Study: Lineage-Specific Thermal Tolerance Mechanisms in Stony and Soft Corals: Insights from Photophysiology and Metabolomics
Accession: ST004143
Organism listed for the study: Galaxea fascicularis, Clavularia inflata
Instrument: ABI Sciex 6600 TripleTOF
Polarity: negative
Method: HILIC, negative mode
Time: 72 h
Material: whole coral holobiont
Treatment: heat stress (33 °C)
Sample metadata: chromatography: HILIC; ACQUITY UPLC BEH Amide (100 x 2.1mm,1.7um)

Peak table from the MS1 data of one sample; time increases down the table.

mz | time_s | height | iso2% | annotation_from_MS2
230.045 | 32 | 4.9e4 | - |
664.457 | 32 | 4.7e4 | - |
644.491 | 32 | 2.0e6 | - |
341.178 | 32 | 8.3e5 | - |
491.096 | 32 | 6.4e5 | - |
460.102 | 32 | 5.6e5 | - |
237.087 | 32 | 5.6e5 | 18 | C11H13N2O4-
616.458 | 32 | 5.4e5 | 14 |
614.442 | 32 | 4.3e5 | - |
672.520 | 32 | 3.8e5 | - |
642.474 | 32 | 3.5e5 | - |
669.213 | 32 | 2.9e5 | - |
334.102 | 32 | 2.8e5 | - |
321.106 | 32 | 1.9e5 | - |
135.944 | 32 | 1.9e5 | - |
541.123 | 32 | 1.5e5 | - |
365.097 | 32 | 1.4e5 | - |
713.244 | 32 | 1.3e5 | - |
585.148 | 32 | 1.3e5 | - |
290.113 | 32 | 1.2e5 | - |
617.203 | 32 | 1.1e5 | - |
213.065 | 32 | 1.1e5 | - |
165.066 | 32 | 8.8e4 | - |
658.199 | 32 | 8.0e4 | - |
600.427 | 32 | 8.0e4 | - |
137.940 | 32 | 7.7e4 | - |
628.457 | 32 | 7.3e4 | - |
255.098 | 32 | 6.4e4 | - |
327.163 | 33 | 1.0e6 | - |
124.991 | 33 | 8.3e5 | - |
112.040 | 33 | 7.8e5 | - |
711.259 | 33 | 4.0e5 | - |
65.999 | 33 | 3.8e5 | - |
96.960 | 33 | 2.9e5 | - |
649.233 | 33 | 2.0e5 | - |
742.257 | 33 | 1.6e5 | - |
613.178 | 33 | 1.6e5 | - |
151.051 | 33 | 1.3e5 | - |
225.079 | 33 | 1.1e5 | - |
162.955 | 33 | 9.9e4 | - |
